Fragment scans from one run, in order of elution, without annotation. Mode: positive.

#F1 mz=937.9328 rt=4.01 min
[ion at 649.2086, 35; ion at 689.2278, 28; ion at 767.2806, 59; ion at 768.2993, 24; ion at 807.3339, 52; ion at 808.3148, 21; ion at 885.3594, 960; ion at 886.3614, 999; ion at 887.3514, 27; ion at 887.3818, 66; ion at 902.4015, 126; ion at 903.3655, 34; ion at 903.3948, 94; ion at 937.9376, 34]

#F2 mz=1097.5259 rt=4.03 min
[ion at 767.2794, 44; ion at 807.3284, 41; ion at 882.5007, 28; ion at 885.3673, 999; ion at 886.3726, 187; ion at 902.3897, 238; ion at 903.4069, 44; ion at 908.3439, 25; ion at 1097.5317, 52]

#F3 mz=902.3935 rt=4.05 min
[ion at 649.2102, 56; ion at 689.2416, 64; ion at 729.2730, 26; ion at 767.2872, 139; ion at 807.3189, 117; ion at 882.5396, 24; ion at 885.3649, 999; ion at 886.3641, 60; ion at 886.6168, 21; ion at 887.0860, 30; ion at 887.3135, 39; ion at 887.3365, 24; ion at 887.5455, 24; ion at 887.7641, 32; ion at 902.3920, 112]

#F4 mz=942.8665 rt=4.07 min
[ion at 59.0634, 69; ion at 552.3989, 21; ion at 611.1217, 24; ion at 649.2153, 32; ion at 689.2487, 37; ion at 767.2873, 75; ion at 807.3256, 92; ion at 885.3681, 571; ion at 886.3771, 98; ion at 904.3388, 999; ion at 904.8435, 319; ion at 907.3402, 35; ion at 934.3465, 44; ion at 942.8636, 642]

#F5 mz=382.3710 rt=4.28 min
[ion at 59.0635, 32; ion at 62.0623, 29; ion at 88.1129, 74; ion at 100.1162, 17; ion at 102.1294, 18; ion at 137.1341, 20; ion at 193.1008, 17; ion at 239.1692, 16; ion at 261.9736, 18; ion at 277.9922, 22; ion at 281.1714, 20; ion at 295.0934, 20; ion at 295.1972, 34; ion at 295.2191, 30; ion at 308.2976, 36; ion at 322.0127, 18; ion at 323.2397, 26; ion at 340.1862, 31; ion at 364.3463, 20; ion at 364.3674, 33; ion at 365.3494, 92; ion at 382.3729, 999]

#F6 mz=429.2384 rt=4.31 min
[ion at 59.0620, 7; ion at 88.1133, 24; ion at 102.1303, 10; ion at 121.0666, 7; ion at 175.1126, 25; ion at 185.1316, 9; ion at 264.1676, 8; ion at 306.9298, 9; ion at 306.9521, 9; ion at 308.9149, 12; ion at 309.1407, 6; ion at 324.9419, 12; ion at 341.0210, 9; ion at 383.3172, 17; ion at 429.2407, 999]

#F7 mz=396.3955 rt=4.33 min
[ion at 59.0642, 999; ion at 59.0907, 21; ion at 88.1146, 83; ion at 100.1130, 27; ion at 154.0289, 67; ion at 172.0372, 53; ion at 309.2188, 71; ion at 338.3492, 274; ion at 351.2260, 102; ion at 351.3483, 76; ion at 378.1905, 79; ion at 379.3015, 53]

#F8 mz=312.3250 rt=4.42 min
[ion at 55.0564, 11; ion at 73.0274, 7; ion at 88.0771, 21; ion at 88.0838, 7; ion at 88.1151, 33; ion at 149.0253, 24; ion at 183.0643, 16; ion at 183.1035, 52; ion at 185.0912, 21; ion at 193.1213, 5; ion at 211.0648, 17; ion at 211.1385, 6; ion at 221.1162, 100; ion at 225.1720, 41; ion at 253.1197, 12; ion at 270.1171, 19; ion at 277.1376, 19; ion at 295.1945, 120; ion at 295.2163, 63; ion at 295.2679, 20; ion at 312.3278, 999]

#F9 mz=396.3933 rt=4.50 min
[ion at 59.0636, 999; ion at 338.3440, 254; ion at 396.3957, 872]

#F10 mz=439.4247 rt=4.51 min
[ion at 60.0842, 32; ion at 88.1127, 138; ion at 100.1099, 52; ion at 100.1230, 25; ion at 101.1143, 150; ion at 102.0910, 278; ion at 102.1291, 999; ion at 133.0867, 38; ion at 155.0333, 31; ion at 338.3515, 236; ion at 374.2793, 144; ion at 376.2878, 325; ion at 379.2991, 64; ion at 397.2924, 66; ion at 398.2867, 107; ion at 422.2927, 34; ion at 439.4253, 235]

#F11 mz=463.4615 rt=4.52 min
[ion at 58.0673, 6; ion at 58.0735, 11; ion at 59.0673, 5; ion at 88.1122, 36; ion at 123.1209, 23; ion at 180.0096, 25; ion at 289.2849, 6; ion at 342.0202, 17; ion at 362.1792, 24; ion at 390.3536, 13; ion at 390.3788, 86; ion at 390.4075, 11; ion at 403.2889, 24; ion at 403.3384, 7; ion at 428.2561, 120; ion at 430.0921, 11; ion at 446.1099, 16; ion at 446.4391, 56; ion at 463.4622, 999]

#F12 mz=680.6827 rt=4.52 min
[ion at 303.3009, 32; ion at 338.3412, 269; ion at 343.3056, 34; ion at 343.3493, 999; ion at 343.3775, 29; ion at 489.4425, 68; ion at 607.3914, 83; ion at 663.4621, 48; ion at 680.6904, 434]

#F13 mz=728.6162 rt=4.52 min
[ion at 113.1322, 32; ion at 149.0232, 359; ion at 167.0347, 99; ion at 261.1465, 64; ion at 279.1584, 157; ion at 339.2917, 122; ion at 390.2736, 79; ion at 391.2849, 999; ion at 728.6098, 132]

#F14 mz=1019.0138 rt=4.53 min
[ion at 343.3566, 22; ion at 344.3495, 999; ion at 344.3785, 44; ion at 681.6832, 947; ion at 681.7288, 54; ion at 695.4893, 78; ion at 695.5313, 39; ion at 1019.0092, 130]

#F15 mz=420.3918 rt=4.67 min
[ion at 57.0732, 83; ion at 71.0879, 221; ion at 85.1039, 143; ion at 89.0621, 68; ion at 127.1487, 144; ion at 149.0240, 718; ion at 150.0286, 285; ion at 151.0991, 103; ion at 268.9751, 55; ion at 275.1650, 141; ion at 276.1677, 159; ion at 293.1733, 59; ion at 294.1760, 108; ion at 297.0111, 67; ion at 309.0516, 67; ion at 313.0037, 260; ion at 325.0422, 368; ion at 367.3380, 176; ion at 385.3463, 234; ion at 403.1479, 123; ion at 403.3788, 999; ion at 420.3943, 728]

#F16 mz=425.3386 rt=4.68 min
[ion at 59.0636, 7; ion at 88.1131, 110; ion at 102.1333, 15; ion at 133.0836, 11; ion at 172.9832, 19; ion at 239.1471, 30; ion at 240.1494, 37; ion at 408.3360, 15; ion at 425.3407, 999]

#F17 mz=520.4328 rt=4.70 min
[ion at 59.0630, 21; ion at 59.0696, 12; ion at 88.1143, 137; ion at 100.1105, 32; ion at 101.1125, 27; ion at 102.1283, 518; ion at 129.0994, 18; ion at 130.1061, 24; ion at 130.1608, 49; ion at 184.0730, 15; ion at 203.1113, 23; ion at 221.1551, 16; ion at 235.9314, 33; ion at 281.0551, 18; ion at 282.2560, 75; ion at 355.0814, 61; ion at 414.2678, 65; ion at 437.2216, 34; ion at 447.3928, 109; ion at 467.3556, 46; ion at 503.2921, 80; ion at 520.4351, 999]

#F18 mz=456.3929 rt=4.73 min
[ion at 88.1101, 14; ion at 88.1205, 22; ion at 102.1248, 14; ion at 239.0048, 17; ion at 284.1624, 14; ion at 344.9265, 15; ion at 344.9514, 20; ion at 347.3358, 20; ion at 365.2453, 21; ion at 368.2947, 155; ion at 369.2397, 16; ion at 382.3083, 18; ion at 385.3085, 16; ion at 396.2891, 18; ion at 414.2768, 51; ion at 415.2719, 97; ion at 421.2277, 17; ion at 426.3326, 17; ion at 439.3575, 28; ion at 439.3803, 144; ion at 439.4500, 66; ion at 456.3973, 999]

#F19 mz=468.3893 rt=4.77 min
[ion at 88.1137, 252; ion at 89.0572, 126; ion at 89.0630, 232; ion at 133.0880, 593; ion at 283.1683, 999; ion at 283.1817, 601; ion at 408.3569, 406; ion at 408.3807, 271; ion at 427.3406, 554; ion at 451.0956, 190; ion at 451.3781, 285]

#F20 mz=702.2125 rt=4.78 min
[ion at 155.0129, 50; ion at 223.0648, 129; ion at 265.2622, 39; ion at 267.0022, 90; ion at 281.0512, 215; ion at 339.2937, 41; ion at 341.0168, 332; ion at 355.0738, 360; ion at 371.0990, 371; ion at 419.2551, 95; ion at 429.0877, 346; ion at 445.1127, 227; ion at 445.1313, 115; ion at 522.5112, 33; ion at 539.5110, 34; ion at 561.5106, 46; ion at 617.4355, 80; ion at 667.1975, 37; ion at 684.5516, 147; ion at 684.5867, 176; ion at 685.5081, 113; ion at 702.2185, 999]

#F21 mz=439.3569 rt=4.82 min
[ion at 88.1143, 186; ion at 89.0615, 7; ion at 352.3614, 56; ion at 352.3755, 10; ion at 398.2906, 16; ion at 439.3580, 999]

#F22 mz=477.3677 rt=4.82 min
[ion at 59.0640, 228; ion at 84.0816, 6; ion at 86.0956, 6; ion at 102.1313, 6; ion at 137.1267, 11; ion at 271.1087, 5; ion at 394.2476, 6; ion at 436.3784, 38; ion at 477.3712, 999]

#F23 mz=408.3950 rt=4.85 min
[ion at 71.0870, 23; ion at 113.1323, 36; ion at 149.0235, 999; ion at 167.0344, 126; ion at 261.1503, 31; ion at 279.1603, 95; ion at 334.3185, 23; ion at 391.2850, 450; ion at 408.3924, 174]

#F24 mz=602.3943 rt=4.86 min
[ion at 111.1141, 64; ion at 135.1178, 234; ion at 161.1368, 39; ion at 229.1999, 69; ion at 257.2219, 73; ion at 287.2756, 78; ion at 369.3484, 999; ion at 602.4000, 479]

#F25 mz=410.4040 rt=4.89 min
[ion at 59.0623, 236; ion at 59.0762, 106; ion at 88.1169, 135; ion at 102.1299, 48; ion at 132.1351, 41; ion at 149.0224, 794; ion at 150.0276, 586; ion at 151.0287, 516; ion at 167.0371, 31; ion at 168.0355, 155; ion at 225.0248, 36; ion at 280.1712, 80; ion at 336.3241, 175; ion at 336.3382, 329; ion at 392.3569, 189; ion at 393.2836, 999; ion at 393.3811, 664]

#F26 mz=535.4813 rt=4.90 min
[ion at 59.0680, 35; ion at 102.1289, 14; ion at 123.1206, 20; ion at 251.0314, 102; ion at 257.2686, 29; ion at 363.1809, 17; ion at 394.3997, 648; ion at 394.4425, 55; ion at 398.0309, 55; ion at 475.2908, 160; ion at 475.3286, 60; ion at 535.4844, 999]

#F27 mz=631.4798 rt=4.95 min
[ion at 59.0609, 19; ion at 59.0678, 14; ion at 123.0397, 6; ion at 146.9853, 14; ion at 366.3460, 31; ion at 376.2624, 48; ion at 426.3857, 7; ion at 426.4097, 11; ion at 443.3629, 166; ion at 468.4129, 26; ion at 536.3234, 12; ion at 555.4022, 38; ion at 571.3930, 30; ion at 572.3777, 180; ion at 573.4250, 50; ion at 614.4776, 13; ion at 631.4752, 999]

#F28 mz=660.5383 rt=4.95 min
[ion at 86.0955, 39; ion at 125.0045, 38; ion at 184.0731, 999; ion at 439.3551, 39; ion at 519.4224, 106; ion at 519.4413, 454; ion at 545.4561, 75; ion at 573.4258, 22]

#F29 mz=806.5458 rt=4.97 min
[ion at 262.2525, 171; ion at 528.5118, 114; ion at 546.5242, 234; ion at 564.5342, 42; ion at 708.5768, 999; ion at 726.5835, 251; ion at 806.5365, 634]

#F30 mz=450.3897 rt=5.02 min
[ion at 59.0625, 122; ion at 60.0831, 37; ion at 149.0218, 34; ion at 351.3482, 41; ion at 363.2180, 21; ion at 391.3562, 29; ion at 408.0518, 37; ion at 409.3644, 999; ion at 427.3802, 125; ion at 433.3375, 88; ion at 450.3892, 53]

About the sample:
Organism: Mus musculus
Health: diabetic
Genotype: db/db
Material: sciatic nerve
Enos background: +/+
Study: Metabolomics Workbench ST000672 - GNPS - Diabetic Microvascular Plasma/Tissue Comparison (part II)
